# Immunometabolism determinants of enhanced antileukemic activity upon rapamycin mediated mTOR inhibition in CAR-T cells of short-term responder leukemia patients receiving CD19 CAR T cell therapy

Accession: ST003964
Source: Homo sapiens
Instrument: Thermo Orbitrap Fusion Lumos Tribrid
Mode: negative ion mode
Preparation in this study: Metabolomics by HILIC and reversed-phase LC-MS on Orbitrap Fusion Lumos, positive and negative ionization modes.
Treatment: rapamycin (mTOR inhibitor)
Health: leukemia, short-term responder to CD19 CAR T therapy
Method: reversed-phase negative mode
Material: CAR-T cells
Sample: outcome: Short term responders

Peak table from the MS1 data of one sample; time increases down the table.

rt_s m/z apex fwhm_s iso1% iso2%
875 603.0083 2.0e5 13 - -
875 631.0204 1.9e5 4 - -
876 118.9267 3.1e5 9 - -
876 277.0096 1.7e5 14 - -
877 528.9923 1.5e5 6 - -
878 478.2941 4.8e5 6 - -
878 221.0040 1.5e5 11 - -
878 528.3096 6.4e5 5 - -
878 194.9058 1.9e5 7 - -
878 113.9889 1.7e5 4 - -
879 381.3010 1.8e5 3 - -
879 266.1512 1.8e5 20 - -
879 747.0440 1.5e5 4 - -
879 299.2593 5.1e5 7 - -
879 852.5752 3.7e5 90 - -
879 269.2121 2.1e5 13 - -
879 148.9188 2.0e5 54 - -
880 855.5945 4.7e5 81 - -
880 402.9840 1.6e5 3 - -
880 299.1500 1.4e5 6 - -
881 367.2853 6.1e5 6 - -
881 102.9336 1.9e5 11 - -
881 391.1975 1.8e5 45 - -
881 373.1866 1.7e5 12 - -
881 613.0119 1.7e5 4 - -
882 311.2230 2.4e5 12 - -
882 343.1400 2.3e5 64 - -
882 526.9959 2.0e5 11 - -
882 421.0297 1.8e5 11 - -
883 441.0366 1.8e5 5 - -
883 605.0253 1.7e5 3 - -
883 609.0170 1.6e5 6 - -
883 581.0441 1.6e5 6 - -
883 199.0976 1.6e5 7 - -
883 443.0335 1.5e5 3 - -
883 355.2855 2.8e5 18 - -
883 233.0041 1.7e5 10 - -
884 297.2437 3.5e5 11 - -
884 637.0108 2.1e5 22 - -
884 315.2543 1.9e5 3 - -
884 725.0420 1.9e5 3 - -
884 178.9934 1.8e5 10 - -
884 424.9868 1.6e5 14 - -
885 285.1260 2.6e5 20 - -
885 748.5284 2.2e5 40 - -
885 635.0154 1.7e5 8 - -
885 118.9267 3.7e5 4 - -
885 271.1186 1.8e5 18 - -
885 253.0103 1.7e5 14 - -
886 192.9894 2.2e5 18 - -
886 613.0310 1.7e5 5 - -
886 373.1867 1.5e5 5 - -
886 715.0381 2.2e5 22 - -
886 625.0499 2.0e5 28 - -
887 243.0059 1.8e5 10 - -
887 223.0198 1.7e5 10 - -
887 603.0082 1.5e5 7 - -
888 575.0531 1.7e5 11 - -
888 285.0164 1.5e5 8 - -
888 171.0663 2.3e5 93 - -
889 257.1758 2.1e5 5 - -
889 853.5788 1.9e5 12 - -
889 448.9867 1.7e5 9 - -
889 492.9927 1.6e5 8 - -
891 647.0515 2.1e5 13 - -
891 538.9959 1.7e5 11 - -
891 224.9974 1.7e5 5 - -
891 613.0118 1.6e5 6 - -
891 425.3277 4.2e5 8 - -
891 528.9925 1.5e5 13 - -
891 639.0283 1.4e5 7 - -
892 243.1238 1.5e5 2 - -
892 541.0503 1.6e5 4 - -
893 743.0332 1.8e5 15 - -
893 550.9954 1.8e5 5 - -
893 258.9813 1.6e5 8 - -
893 369.1929 1.6e5 9 - -
893 697.0474 1.9e5 8 - -
894 581.0441 1.6e5 4 - -
894 241.1082 2.4e5 50 - -
894 402.9839 1.5e5 9 - -
895 118.9267 3.0e5 6 - -
895 551.0147 1.7e5 9 - -
895 575.0343 1.5e5 8 - -
895 515.0333 1.5e5 6 - -
895 593.0049 1.5e5 10 - -
895 297.0473 2.1e5 6 - -
895 233.0043 1.7e5 4 - -
895 589.0116 1.4e5 3 - -
896 223.0284 6.3e5 10 - -
896 579.0080 1.9e5 7 - -
897 239.0597 3.3e5 10 - -
897 448.9866 2.0e5 4 - -
897 571.0018 1.8e5 15 - -
897 553.0312 1.7e5 11 - -
897 155.0714 1.7e5 16 - -
897 243.0059 1.6e5 6 - -
897 383.2801 1.8e5 3 - -
897 518.9893 1.6e5 7 - -
897 327.2543 1.4e5 6 - -
898 257.1031 1.9e5 33 - -
898 470.9891 1.4e5 5 - -
898 637.0111 1.4e5 5 - -
899 178.9934 1.7e5 15 - -
900 397.3324 3.8e5 6 - -
901 200.9980 1.8e5 12 - -
901 423.0273 1.8e5 6 - -
901 609.0175 1.6e5 12 - -
901 441.0366 1.6e5 3 - -
901 560.9985 1.5e5 4 - -
901 113.9890 1.5e5 8 - -
902 413.3276 5.0e5 6 - -
902 388.9862 1.9e5 13 - -
903 573.0372 1.6e5 2 - -
904 495.4419 4.5e5 13 - -
904 767.5423 4.2e5 44 - -
904 395.3166 3.4e5 10 - -
904 572.9981 1.8e5 5 - -
904 575.0344 1.6e5 7 - -
904 627.0286 2.3e5 15 - -
904 187.0976 2.0e5 30 - -
905 395.0328 1.7e5 13 - -
905 525.0557 1.6e5 13 - -
905 257.1394 1.5e5 6 - -
905 229.1082 1.5e5 5 - -
905 329.1607 1.9e5 11 - -
905 560.9984 1.9e5 10 - -
905 271.1186 1.8e5 10 - -
905 526.9961 1.6e5 3 - -
906 271.2277 5.5e5 4 - -
906 537.0379 1.7e5 9 - -
907 538.9959 1.7e5 4 - -
908 412.9869 1.8e5 21 - -
908 233.0042 1.7e5 8 - -
908 383.3167 4.3e5 5 - -
908 317.1607 1.9e5 25 - -
908 540.9926 1.5e5 6 - -
909 591.0276 2.0e5 22 - -
909 453.3590 1.9e5 3 - -
909 559.0021 1.8e5 7 - -
909 541.0503 1.7e5 8 - -
909 224.9976 1.6e5 8 - -
909 113.9889 1.5e5 7 - -
909 367.1977 3.0e5 48 - -
910 333.1557 1.8e5 15 - -
910 455.0340 1.5e5 9 - -
910 261.0158 1.5e5 5 - -
911 239.0597 7.2e5 4 - -
911 149.0096 3.3e5 7 - -
911 118.9268 3.3e5 26 - -
911 609.0385 2.3e5 10 - -
911 550.9954 2.1e5 18 - -
911 579.0082 1.8e5 4 - -
911 605.0046 1.8e5 3 - -
911 526.9960 1.8e5 5 - -
911 223.0284 7.1e5 6 - -
911 669.0176 1.6e5 5 - -
911 391.1975 1.6e5 4 - -
912 729.1778 3.5e5 7 72 63
912 345.1555 2.0e5 48 - -
913 262.9760 4.4e5 38 - -
913 856.6023 1.9e5 11 - -
913 482.9897 1.8e5 27 - -
913 134.8651 1.7e5 4 - -
914 768.5515 2.4e5 47 - -
914 639.0281 1.9e5 3 - -
914 525.0556 1.8e5 6 - -
916 243.1602 2.1e5 70 - -
916 497.0607 1.8e5 5 - -
917 353.3062 2.2e5 2 - -
917 593.0244 2.0e5 4 - -
917 541.0504 1.6e5 7 - -
917 329.1608 1.5e5 6 - -
918 725.0420 2.7e5 25 - -
918 283.0192 1.6e5 5 - -
918 409.3326 5.5e5 5 - -
918 597.0554 2.4e5 72 - -
918 575.0532 1.9e5 5 - -
918 388.9860 1.8e5 7 - -
918 573.0373 1.8e5 6 - -
918 187.0976 1.7e5 4 - -
919 681.2963 5.8e5 4 - -
919 560.9984 2.0e5 4 - -
920 328.9859 1.9e5 21 - -
920 349.0293 1.7e5 5 - -
920 411.3482 2.3e5 7 - -
921 497.0609 2.0e5 5 - -
921 495.0458 2.0e5 10 - -
921 297.0168 1.9e5 11 - -
921 757.0470 1.9e5 8 - -
921 271.1185 1.8e5 11 - -
921 341.0223 1.7e5 2 - -
921 183.9919 4.2e5 125 - -
921 397.3324 3.3e5 11 - -
921 637.0110 2.5e5 18 - -
921 589.0122 1.7e5 5 - -
922 185.0030 2.1e5 7 - -
922 414.9841 2.1e5 7 - -
922 603.0089 2.1e5 6 - -
922 345.1556 1.8e5 9 - -
922 627.0287 2.5e5 9 - -
922 494.9899 1.9e5 4 - -
922 295.0189 1.8e5 9 - -
923 579.0081 2.0e5 14 - -
924 423.0274 2.3e5 21 - -
924 165.0409 2.1e5 11 - -
924 319.0387 1.7e5 3 - -
925 313.0786 2.5e5 4 - -
925 525.0369 2.2e5 14 - -
925 581.0443 1.6e5 5 - -
925 675.0456 2.6e5 33 - -
925 747.0441 1.9e5 5 - -
925 374.0138 1.9e5 4 - -
926 877.2147 2.5e5 7 - -
926 560.9984 2.1e5 3 - -
926 114.9341 6.0e5 209 - -
926 697.0470 2.6e5 24 - -
926 625.0122 2.1e5 9 - -
927 603.0087 2.2e5 6 - -
927 492.9927 2.1e5 11 - -
927 257.1030 2.1e5 27 - -
928 521.0435 2.3e5 12 - -
928 271.1187 2.2e5 5 - -
928 729.0525 2.1e5 7 - -
928 575.0346 2.1e5 7 - -
928 243.0060 2.1e5 24 - -
928 381.0353 1.9e5 6 - -
928 132.9915 2.6e5 100 - -
928 573.0373 2.3e5 7 - -
928 216.8537 2.3e5 10 - -
928 540.9924 2.1e5 15 - -
929 615.0455 3.8e5 89 - -
929 145.0506 3.4e5 128 - -
929 406.0203 2.3e5 7 - -
929 609.0385 2.3e5 13 - -
929 528.9928 2.0e5 11 - -
929 589.0121 2.0e5 6 - -
929 349.0293 2.0e5 8 - -
930 495.0457 2.1e5 12 - -
930 733.0292 2.0e5 12 - -
930 369.1931 2.7e5 52 - -
930 572.9983 2.3e5 30 - -
930 503.0343 2.3e5 7 - -
931 742.5393 2.6e5 87 - -
931 669.0172 2.3e5 14 - -
931 341.0225 2.2e5 14 - -
931 619.0205 4.3e5 107 - -
931 467.3742 3.6e5 10 - -
931 643.0401 3.3e5 72 - -
931 224.9977 2.3e5 18 - -
931 369.3008 2.2e5 4 - -
931 635.0157 2.2e5 4 - -
931 185.0031 2.2e5 6 - -
931 541.0503 2.1e5 11 - -
931 309.0163 2.1e5 8 - -
935 579.0085 2.5e5 14 - -
935 330.9824 2.2e5 13 - -
935 243.1602 1.8e5 10 - -
935 507.4781 5.8e5 13 - -
935 675.0462 2.6e5 6 - -
935 647.0509 2.5e5 14 - -
935 269.0216 2.0e5 7 - -
935 381.0353 2.0e5 3 - -
935 426.9836 1.8e5 5 - -
936 327.0067 4.6e5 107 - -
936 545.0433 2.8e5 10 - -
936 319.0389 2.7e5 6 - -
936 621.0379 2.4e5 4 - -
936 593.0058 2.2e5 9 - -
936 287.0322 2.1e5 6 - -
937 515.0336 2.2e5 12 - -
938 188.9979 4.3e5 127 - -
938 571.0409 2.8e5 19 - -
938 725.0418 2.6e5 14 - -
938 521.0437 2.3e5 9 - -
938 693.0361 4.1e5 66 - -
938 215.0924 3.7e5 165 - -
938 599.0352 3.4e5 31 - -
938 375.0262 2.7e5 90 - -
938 503.0343 2.5e5 6 - -
938 484.9865 2.4e5 7 - -
938 388.9862 2.3e5 19 - -
938 345.1555 2.0e5 4 - -
939 391.0204 2.8e5 87 - -
939 182.9849 2.6e5 30 - -
939 560.9987 2.5e5 13 - -
939 609.0175 2.3e5 34 - -
939 627.0289 2.2e5 10 - -
939 729.0179 2.1e5 7 - -
939 131.0350 4.0e5 140 - -
939 587.0359 2.5e5 4 - -
939 165.0194 2.3e5 58 - -
940 132.8679 3.9e5 59 - -
940 143.0714 3.4e5 137 - -
940 439.3797 3.4e5 6 - -
940 136.8917 3.4e5 10 - -
940 605.0263 2.6e5 9 - -
940 134.8653 2.6e5 17 - -
940 294.9826 2.4e5 6 - -
940 295.0191 2.0e5 4 - -
941 159.0663 6.7e5 148 - -
941 609.0388 2.6e5 10 - -
941 187.0976 1.9e5 4 - -
941 583.0395 4.8e5 90 - -
941 245.1030 3.3e5 104 - -
942 743.0328 3.1e5 54 - -
942 157.0507 3.8e5 143 - -
942 331.0202 3.1e5 115 - -
942 659.0362 2.2e5 5 - -
942 562.9954 2.2e5 6 - -
943 205.0093 3.7e5 122 - -
943 679.0209 3.6e5 63 - -
943 665.0417 3.2e5 95 - -
944 455.3745 3.7e5 8 - -
944 265.0103 3.4e5 114 - -
944 437.3641 2.7e5 6 - -
944 697.0469 2.6e5 23 - -
944 427.0401 2.4e5 18 - -
944 305.0230 5.5e5 79 - -
944 299.2593 3.7e5 4 - -
944 683.0320 3.5e5 107 - -
944 725.0417 3.3e5 5 - -
944 233.0042 3.0e5 66 - -
944 317.0231 2.7e5 38 - -
944 116.9957 2.7e5 20 - -
944 541.0504 2.5e5 20 - -
944 545.0434 2.5e5 6 - -
944 319.0387 2.4e5 11 - -
944 201.0769 2.4e5 99 - -
944 224.9978 2.3e5 10 - -
944 426.9838 2.3e5 12 - -
944 309.0163 2.2e5 2 - -
944 283.0196 2.0e5 6 - -
945 313.0787 4.0e5 6 - -
945 661.0305 3.9e5 104 - -
945 565.0486 4.1e5 176 - -
945 609.0175 2.6e5 17 - -
945 173.0819 2.3e5 9 - -
945 591.0090 2.1e5 7 - -
945 208.9844 2.0e5 17 - -
947 601.0302 5.8e5 112 - -
947 425.3640 5.5e5 4 - -
947 229.0094 3.2e5 122 - -
947 591.0277 2.9e5 35 - -
947 599.0148 2.7e5 33 - -
947 509.4573 2.6e5 3 - -
947 729.0181 2.6e5 24 - -
947 243.0061 2.6e5 27 - -
947 515.0334 1.9e5 5 - -
948 255.0261 3.2e5 73 - -
948 319.0191 3.2e5 113 - -
948 297.0170 2.6e5 6 - -
949 127.0012 4.1e5 72 - -
949 465.0546 3.5e5 79 - -
949 635.0158 2.5e5 6 - -
949 406.0204 2.5e5 16 - -
949 573.0373 2.4e5 10 - -
949 553.0312 2.2e5 7 - -
949 627.0292 2.3e5 5 - -
950 206.9885 3.8e5 109 - -
950 571.0407 2.9e5 7 - -
950 560.9986 2.7e5 14 - -
950 742.5389 2.3e5 3 - -
950 854.5911 2.3e5 6 - -
950 715.0377 2.9e5 82 - -
950 378.9832 1.9e5 9 - -
952 701.0226 3.4e5 66 - -
952 166.9935 3.4e5 178 - -
952 309.0162 2.3e5 11 - -
952 349.0295 2.1e5 5 - -
952 579.5358 3.1e5 12 - -
952 503.0343 2.4e5 20 - -
952 484.9867 2.4e5 18 - -
952 287.0323 2.3e5 7 - -
953 461.0434 4.1e5 58 - -
954 633.0360 4.3e5 67 - -
954 253.0103 2.9e5 98 - -
954 725.0418 2.8e5 6 - -
954 171.0074 2.5e5 64 - -
954 165.0409 2.2e5 6 - -
954 589.0121 2.1e5 5 - -
954 390.9841 2.0e5 6 - -
954 200.9980 2.8e5 112 - -
954 575.0532 2.4e5 11 - -
954 185.0030 2.2e5 12 - -
956 587.0357 2.1e5 9 - -
956 224.9975 2.0e5 5 - -
956 363.0265 3.1e5 142 - -
956 239.0597 2.2e5 3 - -
956 603.0093 2.1e5 5 - -
956 341.0225 1.9e5 6 - -
957 551.0330 6.4e5 201 - -
957 451.3797 3.3e5 5 - -
957 591.0276 2.8e5 8 - -
957 164.9969 2.8e5 100 - -
957 605.0264 2.7e5 5 - -
957 553.0317 2.2e5 6 - -
958 665.0060 2.7e5 5 - -
959 113.9262 4.0e5 78 - -
959 117.9190 2.3e5 25 - -
